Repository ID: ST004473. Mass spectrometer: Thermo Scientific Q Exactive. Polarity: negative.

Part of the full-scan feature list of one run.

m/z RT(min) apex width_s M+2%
106.041 1.48 4.4e5 5 -
265.148 1.94 6.7e5 11 -
325.185 1.98 2.6e6 9 4
311.169 1.98 2.4e6 9 3
339.200 1.98 1.5e6 9 3
297.153 1.98 8.4e5 9 -
315.137 1.98 4.7e5 8 -
126.905 2.06 1.2e6 17 -
115.040 2.15 6.0e5 79 -
248.080 2.18 7.3e5 5 -
246.008 2.24 5.5e5 6 3
303.233 2.31 7.5e5 6 -
248.024 2.32 3.9e6 7 5
283.264 2.33 3.8e7 5 2
281.249 2.33 2.5e6 5 -
279.233 2.34 1.1e6 5 -
388.156 2.34 4.9e5 8 -
106.041 2.35 4.6e5 3 -
255.233 2.36 4.4e7 5 1
695.313 2.40 1.2e6 7 9
227.202 2.40 9.3e5 6 -
299.202 2.40 6.5e5 5 -
627.521 2.41 1.5e6 8 8
655.552 2.43 6.6e5 8 -
205.160 2.49 1.9e6 6 -
221.082 2.49 6.8e5 6 -
129.056 2.50 1.3e6 7 -
80.917 2.50 8.8e5 2 -
106.041 2.50 5.1e5 2 -
165.041 2.51 8.1e5 8 -
313.079 2.52 8.8e5 4 14
445.353 2.53 3.3e6 6 4
420.250 2.53 6.5e5 6 -
361.188 2.53 4.9e5 5 -
374.245 2.54 2.0e7 7 2
434.266 2.54 1.5e7 7 3
403.307 2.54 6.3e6 8 3
417.051 2.54 2.2e6 4 3
410.222 2.54 6.7e5 8 39
301.166 2.54 4.7e5 7 -
417.322 2.55 3.1e8 8 3
283.264 2.55 2.9e7 10 -
437.240 2.55 2.2e6 8 -
454.171 2.55 8.0e5 6 94
396.278 2.55 5.2e5 7 -
417.596 2.56 2.3e6 7 -
239.060 2.56 1.4e6 7 14
80.917 2.57 1.4e7 9 -
78.919 2.57 1.2e7 9 -
437.227 2.57 3.6e6 6 84
420.297 2.57 3.0e6 7 -
389.042 2.57 2.5e6 3 -
695.564 2.57 1.3e6 6 13
357.301 2.57 1.1e6 7 -
223.028 2.57 9.0e5 7 -
723.596 2.57 5.8e5 6 -
163.896 2.57 4.5e5 5 -
393.278 2.58 7.8e6 7 34
284.268 2.58 5.2e6 9 -
389.533 2.58 2.9e6 4 -
417.048 2.58 2.2e6 2 -
417.591 2.58 1.6e6 3 -
409.196 2.58 1.6e6 7 98
687.578 2.58 4.3e5 6 -
389.047 2.58 3.9e6 4 -
392.266 2.58 1.7e6 7 -
329.270 2.58 1.2e6 7 -
146.966 2.58 1.1e6 7 -
389.291 2.59 5.0e8 8 3
667.532 2.59 1.1e6 6 7
255.233 2.60 3.5e7 8 -
375.276 2.60 6.5e6 9 2
365.247 2.60 5.3e6 7 30
110.976 2.60 1.0e6 14 -
376.271 2.60 4.5e5 8 -
389.537 2.61 3.9e6 8 3
431.301 2.61 1.1e6 7 -
429.195 2.61 4.4e5 8 -
361.260 2.62 8.9e6 6 2
389.042 2.62 1.7e6 3 -
227.202 2.63 5.2e5 10 -
473.218 2.65 2.9e6 6 5
158.061 2.66 2.0e6 8 -
433.317 2.66 6.3e5 5 -
115.921 2.70 5.5e5 7 -
126.905 2.71 9.6e5 24 -
135.045 2.71 6.2e5 11 -
389.534 2.71 4.4e5 6 -
165.041 2.72 4.6e5 5 -
174.056 2.73 5.0e5 6 -
116.929 2.73 4.5e5 21 -
106.041 2.74 4.3e5 4 -
144.045 2.76 4.9e6 5 -
463.328 2.78 6.4e5 5 3
146.025 2.80 5.1e5 7 -
345.088 2.91 6.1e5 9 4
134.895 2.96 3.6e6 9 -
92.928 2.96 2.5e6 9 -
94.925 2.96 1.8e6 9 -
136.892 2.96 1.2e6 10 -
159.056 2.96 1.0e6 4 -
96.970 2.97 8.7e5 14 -
135.895 2.97 4.3e5 10 33
210.932 2.99 8.9e5 15 -
208.935 3.00 2.1e6 15 -
141.017 3.04 2.4e6 23 -
116.072 3.04 1.3e6 49 -
105.989 3.04 4.5e5 36 -
99.006 3.09 5.0e5 22 -
119.017 3.22 1.3e6 53 -
158.124 3.23 5.5e5 3 -
76.970 3.23 4.9e5 54 -
157.997 3.25 5.5e5 4 -
86.000 3.26 2.1e6 49 -
115.076 3.28 9.7e5 161 -
158.124 3.28 7.6e5 3 -
157.998 3.28 4.8e5 2 -
83.025 3.29 5.3e5 69 -
129.092 3.30 4.6e5 138 -
130.066 3.35 2.8e6 27 -
155.062 3.35 1.4e6 23 -
158.061 3.38 7.4e7 27 1
145.049 3.40 1.2e6 25 -
144.045 3.46 1.3e7 25 -
158.124 3.46 9.5e5 4 -
157.998 3.47 9.1e5 6 -
129.056 3.49 2.1e6 28 -
158.125 3.49 7.5e5 4 -
158.124 3.52 8.5e5 4 -
157.998 3.55 7.3e5 4 -
126.905 3.56 5.9e5 64 -
255.233 3.59 1.3e7 26 1
283.264 3.59 7.3e6 23 2
281.249 3.59 1.5e6 25 -
158.125 3.60 6.5e5 8 -
157.998 3.60 5.8e5 4 -
157.998 3.66 5.8e5 10 -
253.218 3.72 9.7e5 36 -
293.176 3.77 4.9e5 19 -
213.052 3.83 1.0e6 28 -
241.217 3.87 1.0e6 29 -
227.202 3.90 1.8e6 22 1
112.052 3.92 1.0e6 133 -
135.045 3.97 8.4e5 20 -
159.056 3.97 7.3e5 13 -
160.040 3.98 9.2e5 48 -
167.061 3.98 5.2e5 8 -
199.170 4.00 1.9e6 13 -
311.169 4.01 1.0e6 25 5
339.200 4.01 5.6e5 25 4
297.153 4.01 5.0e5 25 -
325.185 4.02 9.1e5 29 -
265.148 4.02 5.1e5 33 -
298.943 4.02 4.3e5 16 -
345.088 4.04 1.2e6 7 -
171.056 4.04 7.8e5 12 -
269.213 4.04 6.6e5 6 -
163.077 4.04 6.3e5 6 -
217.062 4.04 5.1e5 5 -
190.051 4.07 2.0e6 6 21
174.056 4.07 1.9e6 6 -
172.041 4.07 1.4e6 6 -
218.046 4.07 9.1e5 6 -
333.092 4.07 4.5e5 6 -
241.073 4.09 2.7e6 7 -
193.979 4.09 1.8e6 9 -
87.973 4.09 8.8e5 7 -
265.075 4.09 6.8e5 9 -
145.041 4.09 6.6e5 7 -
89.970 4.09 6.3e5 7 -
152.035 4.09 6.3e5 7 -
182.046 4.09 6.0e5 6 -
95.025 4.11 4.8e6 7 -
195.976 4.11 2.3e6 9 -
197.973 4.11 1.2e6 7 -
247.120 4.11 4.8e5 6 -
106.041 4.19 5.0e5 40 -
94.981 4.21 1.8e6 27 -
134.895 4.21 1.0e6 19 -
119.017 4.24 5.8e5 46 3
155.002 4.26 1.1e6 65 4
141.017 4.26 7.2e5 52 -
121.041 4.29 1.6e6 9 -
96.970 4.29 6.2e5 47 -
330.919 4.29 4.3e5 15 36
138.056 6.28 5.5e5 44 -
168.067 6.31 7.4e6 44 1
150.056 6.31 3.0e6 43 -
206.040 6.31 6.2e5 43 -
122.061 6.33 4.4e5 42 -
204.043 6.36 1.8e6 46 -
166.051 6.36 7.1e5 49 -
201.055 6.67 4.5e5 20 -
328.485 6.97 1.9e6 70 -
357.982 6.97 1.0e6 76 -
490.490 6.97 6.0e5 66 -
384.484 6.97 5.5e5 53 -
140.976 7.00 1.0e7 56 -
142.973 7.00 1.0e7 57 -
195.976 7.00 8.8e6 73 -
